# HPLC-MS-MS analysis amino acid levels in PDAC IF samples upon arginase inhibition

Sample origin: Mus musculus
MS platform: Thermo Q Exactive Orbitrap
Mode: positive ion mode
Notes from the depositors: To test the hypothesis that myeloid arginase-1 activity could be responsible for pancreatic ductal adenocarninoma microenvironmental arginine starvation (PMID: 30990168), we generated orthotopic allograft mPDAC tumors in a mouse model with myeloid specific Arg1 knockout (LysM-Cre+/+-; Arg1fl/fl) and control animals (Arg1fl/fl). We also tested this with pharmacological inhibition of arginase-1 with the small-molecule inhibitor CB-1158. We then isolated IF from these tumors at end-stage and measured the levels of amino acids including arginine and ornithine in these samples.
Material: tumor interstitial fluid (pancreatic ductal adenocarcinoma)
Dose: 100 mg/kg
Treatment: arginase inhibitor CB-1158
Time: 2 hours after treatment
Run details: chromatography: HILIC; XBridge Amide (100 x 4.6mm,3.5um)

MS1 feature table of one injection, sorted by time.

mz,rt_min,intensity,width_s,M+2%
173.2010,0.10,6.6e4,12,-
74.0985,0.12,2.0e5,12,-
183.1620,0.12,1.3e5,9,-
74.0992,0.12,8.0e4,9,-
169.1697,0.12,5.6e4,15,-
74.1202,0.12,5.1e4,12,-
74.0886,0.12,4.4e4,11,-
141.1384,0.14,4.8e5,12,-
185.1646,0.17,1.2e5,14,-
159.1490,0.19,1.1e5,21,-
115.1228,0.19,7.5e4,23,-
167.1541,0.22,3.1e5,18,-
238.2274,0.22,1.7e5,18,-
210.1961,0.22,1.5e5,29,-
182.1650,0.22,5.6e4,41,-
157.1333,0.37,6.5e4,43,-
274.1056,0.42,3.3e4,64,-
183.1489,0.42,2.7e4,52,-
300.1211,0.45,2.8e4,96,-
83.0517,0.60,2.8e4,21,-
81.0471,0.70,3.4e4,63,-
214.8358,0.75,2.8e4,66,-
84.0573,0.83,8.2e4,52,-
84.0573,1.04,8.2e4,18,-
181.0363,1.11,2.8e4,34,-
84.0573,1.32,8.7e4,11,-
181.0363,1.39,2.9e4,38,-
123.0551,1.55,4.7e5,9,-
84.0573,1.62,8.7e4,12,-
83.0629,1.70,7.6e4,20,-
84.0573,1.78,7.2e4,9,-
81.0472,1.85,3.5e4,17,-
181.0367,1.88,3.2e4,34,-
181.0215,1.90,3.0e4,52,-
181.0365,2.11,2.7e4,23,-
84.0573,2.13,7.8e4,23,-
83.0628,2.16,7.5e4,25,-
146.0186,2.39,2.0e5,187,-
84.0573,2.39,7.9e4,14,-
181.0366,2.39,2.9e4,18,-
181.0364,2.52,2.9e4,14,-
84.0573,2.67,8.4e4,32,-
81.0475,2.67,2.9e4,20,-
181.0364,2.69,2.9e4,14,-
83.0515,2.80,3.1e4,32,-
83.0892,2.82,3.0e4,6,-
83.0320,2.85,3.1e4,50,-
181.0364,2.87,2.7e4,23,-
83.0884,2.95,3.0e4,29,-
274.2736,3.08,2.7e4,12,-
234.1849,3.10,1.8e5,14,-
84.0573,3.10,7.3e4,14,-
491.2915,3.10,3.5e4,12,-
81.0470,3.16,3.5e4,27,-
492.3230,3.18,1.5e5,9,-
433.7804,3.18,2.7e4,9,-
483.6455,3.23,5.2e4,10,-
446.3987,3.26,4.0e4,9,-
385.2731,3.26,3.6e4,10,-
83.0518,3.26,3.0e4,14,-
429.3720,3.31,3.7e5,10,-
431.3822,3.31,2.3e5,7,-
389.2531,3.31,4.0e4,9,-
445.1187,3.33,7.0e4,20,-
490.3438,3.33,5.7e4,12,-
486.4510,3.33,4.7e4,10,-
361.2733,3.33,4.6e4,13,-
463.3306,3.33,3.8e4,9,-
259.1690,3.33,2.6e4,10,-
462.1458,3.35,5.0e5,13,19
480.1562,3.35,3.5e5,9,21
463.1295,3.35,1.8e5,9,-
416.2668,3.35,1.8e5,14,-
371.1008,3.35,1.6e5,13,17
366.3726,3.35,8.3e4,13,-
337.2733,3.35,7.8e4,10,-
488.3239,3.35,6.3e4,10,-
488.3935,3.35,6.2e4,10,-
464.3125,3.35,5.9e4,7,-
223.0634,3.35,5.8e4,10,-
445.6350,3.35,5.6e4,7,-
411.1795,3.35,4.1e4,9,-
460.3628,3.35,4.0e4,6,-
436.2810,3.35,3.8e4,6,-
264.1309,3.35,3.6e4,10,-
496.3755,3.35,3.4e4,6,-
367.3353,3.35,3.3e4,9,-
480.4015,3.35,3.3e4,6,-
420.3316,3.35,3.0e4,6,-
369.3509,3.38,2.4e5,10,-
173.1322,3.38,1.3e5,10,-
457.2838,3.38,9.8e4,28,-
83.0629,3.38,6.9e4,20,-
297.0819,3.38,6.8e4,9,-
431.3352,3.38,5.8e4,7,-
429.2880,3.38,5.1e4,9,-
443.3045,3.38,4.9e4,10,-
440.4087,3.38,4.8e4,7,-
420.4041,3.38,4.7e4,7,-
388.1276,3.38,4.5e4,9,-
211.1689,3.38,3.8e4,6,-
389.1110,3.38,3.5e4,6,-
226.1798,3.40,7.2e5,10,-
209.1533,3.40,2.5e5,10,-
444.3789,3.40,1.1e5,10,-
208.1693,3.40,9.2e4,8,-
163.1479,3.40,9.2e4,10,-
209.1770,3.40,8.7e4,10,-
355.3677,3.40,6.9e4,7,-
387.1360,3.40,6.3e4,8,-
403.1097,3.40,6.1e4,11,-
330.2094,3.40,6.0e4,10,-
245.1745,3.40,4.7e4,7,-
458.2158,3.40,4.5e4,6,-
432.3662,3.40,4.5e4,4,-
149.1323,3.40,4.1e4,6,-
457.3028,3.42,4.7e5,14,-
407.1374,3.42,2.8e5,11,-
424.2814,3.42,2.5e5,8,-
460.2929,3.42,2.2e5,11,-
413.1950,3.42,2.1e5,11,-
421.2320,3.42,1.7e5,14,-
198.1849,3.42,1.6e5,8,-
262.2011,3.42,1.5e5,21,-
191.1427,3.42,1.4e5,10,-
408.3072,3.42,1.4e5,7,-
467.3126,3.42,1.3e5,8,-
435.1561,3.42,1.1e5,8,-
455.2529,3.42,9.8e4,7,-
464.4298,3.42,9.5e4,8,-
485.2884,3.42,8.9e4,10,-
373.1203,3.42,7.6e4,10,-
347.3346,3.42,6.0e4,10,-
480.2496,3.42,5.7e4,8,-
492.3886,3.42,5.3e4,6,-
181.1583,3.42,5.1e4,7,-
341.3042,3.45,8.1e5,16,-
122.0810,3.45,7.1e5,23,-
446.3829,3.45,6.9e5,12,-
427.2347,3.45,4.3e5,12,40
409.2798,3.45,3.0e5,11,-
81.9877,3.45,2.8e5,15,-
263.1274,3.45,2.3e5,20,-
354.3359,3.45,2.3e5,11,-
336.3254,3.45,2.2e5,10,-
392.2536,3.45,2.2e5,10,-
457.2453,3.45,2.1e5,8,-
494.2059,3.45,2.0e5,14,-
430.2214,3.45,1.9e5,10,-
429.3562,3.45,1.6e5,8,-
267.2680,3.45,1.5e5,12,-
448.3628,3.45,1.4e5,15,-
422.1859,3.45,1.4e5,4,-
451.1511,3.45,1.3e5,10,-
427.2660,3.45,1.3e5,12,-
391.1641,3.45,1.3e5,12,-
411.3457,3.45,1.3e5,12,-
489.3773,3.45,1.3e5,7,-
460.2315,3.45,1.2e5,8,-
353.1514,3.45,9.1e4,7,-
474.2476,3.45,8.9e4,6,-
437.1504,3.45,8.1e4,8,-
451.3381,3.45,7.6e4,6,-
369.1819,3.47,3.7e5,12,-
443.2400,3.47,3.6e5,12,-
340.0842,3.47,3.3e5,12,-
352.3203,3.47,3.0e5,10,-
401.3254,3.47,2.9e5,10,-
383.3152,3.47,2.3e5,11,-
478.3729,3.47,2.2e5,11,-
450.3069,3.47,2.1e5,10,-
388.3409,3.47,2.0e5,10,-
468.2786,3.47,1.8e5,10,-
452.3358,3.47,1.6e5,11,-
98.3200,3.47,1.4e5,11,-
328.3202,3.47,1.2e5,7,-
369.1252,3.47,1.1e5,8,-
133.1010,3.47,8.9e4,5,-
299.2574,3.49,6.6e5,11,-
253.2523,3.49,2.9e5,8,-
439.2806,3.49,2.8e5,10,-
453.2087,3.49,2.8e5,18,-
353.2676,3.49,2.3e5,11,-
165.0755,3.49,2.3e5,11,-
438.3782,3.49,2.2e5,11,-
468.3889,3.49,2.1e5,12,-
489.3173,3.49,2.1e5,10,-
107.0853,3.49,2.0e5,8,-
243.1013,3.49,1.9e5,11,-
430.2088,3.49,1.8e5,11,-
375.2071,3.49,1.7e5,11,-
277.1067,3.49,1.6e5,14,-
326.3047,3.49,1.5e5,7,-
339.1358,3.49,1.4e5,12,-
416.3726,3.49,1.3e5,17,-
389.0945,3.49,1.2e5,10,-
84.0573,3.49,1.2e5,37,-
445.2919,3.49,1.2e5,15,-
127.0387,3.49,1.1e5,7,-
170.1286,3.49,9.8e4,25,-
403.3415,3.49,8.8e4,12,-
229.1430,3.49,8.2e4,10,-
331.2836,3.51,8.2e5,12,-
474.4139,3.51,4.6e5,11,-
103.8014,3.51,4.3e5,12,-
346.3310,3.51,3.4e5,21,-
113.2902,3.51,3.2e5,14,-
482.4040,3.51,3.0e5,12,-
415.5264,3.51,2.1e5,11,-
394.3522,3.51,2.0e5,11,-
424.3626,3.51,2.0e5,10,-
459.3070,3.51,2.0e5,10,-
147.0649,3.51,1.7e5,15,-
336.3102,3.51,1.6e5,15,-
407.3005,3.51,1.5e5,12,-
134.0962,3.51,1.4e5,12,-
370.3308,3.51,1.3e5,10,-
476.3200,3.51,1.2e5,14,-
409.3199,3.51,1.2e5,11,-
97.5789,3.51,1.1e5,8,-
332.1486,3.51,1.1e5,12,-
134.0810,3.51,8.3e4,18,-
109.2968,3.51,6.4e4,11,-
400.3780,3.54,6.9e5,10,-
108.0579,3.54,5.2e5,12,-
133.0644,3.54,5.0e5,15,-
339.2888,3.54,3.4e5,10,-
342.3078,3.54,3.0e5,15,-
176.1068,3.54,2.9e5,10,-
132.0806,3.54,2.0e5,14,-
388.3047,3.54,1.8e5,10,-
279.1224,3.54,1.8e5,14,-
117.0697,3.54,1.7e5,12,-
396.3310,3.54,1.7e5,8,-
380.3365,3.54,1.5e5,22,-
108.3088,3.54,1.4e5,11,-
452.8097,3.54,1.4e5,15,-
104.0522,3.54,1.3e5,10,-
256.2268,3.54,1.2e5,23,-
376.3032,3.54,1.1e5,10,-
369.2630,3.54,1.1e5,12,-
409.2341,3.54,1.1e5,12,-
460.2680,3.54,1.1e5,11,-
465.1856,3.54,9.7e4,10,-
350.3261,3.54,9.5e4,14,-
203.1064,3.54,9.0e4,8,-
443.3333,3.54,8.3e4,8,-
383.2185,3.56,6.4e5,11,-
413.2669,3.56,5.4e5,10,19
397.2921,3.56,4.9e5,12,-
372.3466,3.56,4.7e5,14,-
367.2450,3.56,4.3e5,12,-
344.3154,3.56,4.3e5,11,-
327.2524,3.56,4.2e5,11,-
198.0523,3.56,3.4e5,22,-
384.7718,3.56,3.0e5,11,-
67.0417,3.56,2.8e5,25,-
441.3538,3.56,2.8e5,10,-
419.3721,3.56,2.4e5,12,-
431.9034,3.56,2.3e5,12,-
345.2633,3.56,2.2e5,15,-
461.2864,3.56,2.0e5,7,-
265.2523,3.56,1.8e5,12,-
432.5631,3.56,1.7e5,15,-
460.3988,3.56,1.2e5,11,-
453.5176,3.56,1.2e5,12,-
118.3145,3.56,1.2e5,15,-
369.2391,3.56,1.0e5,10,-
85.0264,3.56,9.8e4,8,-
426.3239,3.56,9.8e4,12,-
484.3649,3.56,8.1e4,12,-
69.0320,3.56,7.3e4,15,-
434.3829,3.58,8.0e5,10,-
267.1223,3.58,7.8e5,12,-
436.3989,3.58,7.5e5,11,-
118.0649,3.58,3.2e5,15,-
295.0126,3.58,2.9e5,14,-
371.2788,3.58,2.8e5,17,-
405.3200,3.58,2.4e5,11,-
313.2731,3.58,2.2e5,7,-
308.2217,3.58,1.9e5,10,-
320.0652,3.58,1.8e5,8,-
281.1015,3.58,1.7e5,11,-
279.0388,3.58,1.6e5,11,-
440.3569,3.58,1.6e5,12,-
96.9216,3.58,1.5e5,21,-
298.0832,3.58,1.4e5,11,-
352.3053,3.58,1.4e5,12,-
129.0543,3.58,1.3e5,15,-
331.1301,3.58,1.2e5,12,-
446.2163,3.58,1.1e5,7,-
91.0540,3.58,1.0e5,18,-
121.0645,3.61,3.8e5,11,-
356.3513,3.61,3.7e5,10,-
257.0569,3.61,3.3e5,11,-
432.3666,3.61,2.5e5,12,-
450.2004,3.61,2.2e5,11,-
308.2792,3.61,1.3e5,11,-
348.2733,3.61,1.0e5,14,-
453.5252,3.61,9.0e4,12,-
316.2841,3.63,6.2e5,12,-
315.1099,3.63,4.6e5,12,-
429.2965,3.63,4.5e5,11,-
443.2764,3.63,4.2e5,11,-
343.1872,3.63,3.9e5,10,-
427.3023,3.63,3.9e5,11,-
391.3408,3.63,2.7e5,11,-
439.3385,3.63,2.4e5,8,-
112.8955,3.63,2.1e5,17,-
369.1693,3.63,1.9e5,12,-
105.0698,3.63,1.9e5,12,-
485.1931,3.63,1.7e5,11,-
239.1276,3.63,1.4e5,14,-
455.3130,3.63,1.3e5,11,-
131.0813,3.63,1.0e5,21,-
381.1436,3.63,9.4e4,8,-
401.2656,3.63,8.0e4,17,-
66.0339,3.63,6.2e4,167,-
213.1231,3.63,5.0e4,11,-
448.3367,3.65,7.4e5,12,-
469.1612,3.65,6.6e5,12,-
413.3231,3.65,6.1e5,11,-
372.2926,3.65,4.3e5,10,-
438.2976,3.65,2.5e5,8,-
473.2911,3.65,2.5e5,15,-
441.3289,3.65,1.6e5,7,-
149.0960,3.65,1.3e5,12,-
397.1043,3.65,1.1e5,7,-
300.2893,3.65,1.1e5,15,-
414.2842,3.65,9.0e4,21,-
469.2185,3.65,8.3e4,8,-
261.1095,3.65,6.5e4,8,-
230.1748,3.65,5.1e4,10,-
418.1855,3.67,6.2e5,8,-
410.2667,3.67,2.4e5,7,-
439.1143,3.67,2.0e5,7,-
247.1439,3.67,1.5e5,7,-
463.3416,3.67,1.5e5,10,-
436.2808,3.67,1.3e5,7,-
406.3516,3.67,1.2e5,8,-
344.2613,3.70,4.0e5,6,-
403.1747,3.70,4.0e5,8,-
376.1748,3.70,1.9e5,8,-
266.1514,3.70,1.8e5,8,-
273.9544,3.70,1.2e5,6,-
471.3383,3.70,1.0e5,7,-
370.2770,3.70,1.0e5,8,-
286.2485,3.70,9.8e4,10,-
319.2262,3.70,9.1e4,10,-
115.0753,3.70,7.8e4,14,-
279.2316,3.70,7.1e4,7,-
385.1634,3.70,5.9e4,7,-
304.2114,3.70,4.9e4,10,-
214.1799,3.72,4.6e5,8,-
441.1301,3.72,4.1e5,7,-
316.2113,3.72,3.3e5,10,-
485.3563,3.72,3.0e5,11,-
283.1174,3.72,2.5e5,7,-
401.1587,3.72,2.3e5,10,-
489.2589,3.72,1.7e5,10,-
250.1774,3.72,1.7e5,10,-
149.0595,3.72,1.6e5,7,-
151.0864,3.72,1.4e5,8,-
211.0962,3.72,1.1e5,9,-
449.3256,3.72,1.1e5,6,-
461.2269,3.72,1.1e5,4,-
447.2001,3.72,9.1e4,7,-
493.3506,3.72,8.8e4,6,-
412.2893,3.72,8.8e4,7,-
396.2884,3.72,8.7e4,6,-
369.2743,3.72,8.3e4,7,-
211.1689,3.72,7.6e4,11,-
233.0783,3.72,7.5e4,6,-
382.2583,3.72,6.7e4,7,-
119.0488,3.72,6.6e4,12,-
418.2426,3.72,5.7e4,10,-
175.0865,3.72,5.4e4,7,-
248.0697,3.72,4.7e4,7,-
390.0709,3.74,1.2e5,7,-
254.2475,3.74,1.0e5,6,-
303.2313,3.74,9.0e4,7,-
456.3155,3.74,8.7e4,15,-
454.2785,3.74,4.4e4,9,-
240.2319,3.77,1.3e5,9,-
243.1826,3.77,1.0e5,7,-
420.2866,3.77,6.0e4,10,-
431.2664,3.77,5.0e4,4,-
146.0598,3.77,4.8e4,10,-
472.3284,3.77,4.3e4,10,-
238.1200,3.77,3.7e4,9,-
442.3004,3.79,7.3e4,12,-
464.3133,3.79,4.2e4,7,-
245.1381,3.82,2.8e4,13,-
494.3416,3.84,4.0e4,12,-
86.0235,3.84,2.8e4,16,-
90.0912,3.87,3.2e5,45,-
229.1432,3.87,6.6e4,22,-
124.9997,3.87,5.1e4,13,-
100.0392,3.87,4.6e4,19,-
413.2790,3.87,3.8e4,13,-
